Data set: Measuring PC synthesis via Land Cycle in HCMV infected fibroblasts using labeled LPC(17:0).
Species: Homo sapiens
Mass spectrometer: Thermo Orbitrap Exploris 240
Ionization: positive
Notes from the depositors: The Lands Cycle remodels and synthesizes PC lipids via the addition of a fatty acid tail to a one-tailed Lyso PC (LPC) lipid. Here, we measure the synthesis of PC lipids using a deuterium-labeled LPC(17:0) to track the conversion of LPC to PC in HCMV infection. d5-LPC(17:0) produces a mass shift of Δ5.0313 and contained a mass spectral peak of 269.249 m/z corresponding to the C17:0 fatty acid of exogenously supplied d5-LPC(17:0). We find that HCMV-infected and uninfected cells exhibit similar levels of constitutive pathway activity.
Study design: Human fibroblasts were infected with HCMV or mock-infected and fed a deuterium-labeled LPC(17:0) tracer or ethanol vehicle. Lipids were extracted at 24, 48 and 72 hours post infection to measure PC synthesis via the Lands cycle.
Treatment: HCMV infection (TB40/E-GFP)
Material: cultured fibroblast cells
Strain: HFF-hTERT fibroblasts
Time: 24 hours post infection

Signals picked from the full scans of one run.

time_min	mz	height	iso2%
2.01	503.259	7.6e4	-
2.01	499.024	6.7e4	-
2.02	524.375	2.6e5	-
2.02	488.247	2.0e5	-
2.02	277.179	1.0e5	-
2.02	542.594	7.5e4	-
2.03	448.150	5.5e5	-
2.03	501.383	3.9e5	-
2.03	293.092	2.2e5	-
2.03	233.032	2.1e5	-
2.03	847.351	2.0e5	-
2.03	454.297	1.0e5	-
2.03	305.159	1.0e5	-
2.04	268.126	7.5e5	-
2.04	347.064	6.7e5	-
2.04	489.243	4.6e5	-
2.04	462.214	2.2e5	-
2.04	447.243	1.5e5	-
2.04	355.070	1.5e5	-
2.04	223.064	1.1e5	-
2.04	349.061	9.3e4	-
2.04	602.447	9.2e4	-
2.04	339.180	7.9e4	-
2.05	834.239	1.2e5	-
2.05	221.117	1.1e5	-
2.05	439.057	9.1e4	-
2.06	308.762	8.1e4	-
2.07	304.300	3.1e5	-
2.08	499.382	1.9e5	-
2.08	422.249	1.2e5	-
2.10	465.032	1.2e5	-
2.10	418.259	8.3e4	-
2.12	394.222	1.6e5	-
2.12	688.200	1.0e5	-
2.13	423.048	5.7e5	-
2.14	491.174	4.9e5	-
2.14	375.096	3.3e5	-
2.14	1041.286	2.3e5	-
2.14	417.225	1.6e5	-
2.14	483.353	1.6e5	-
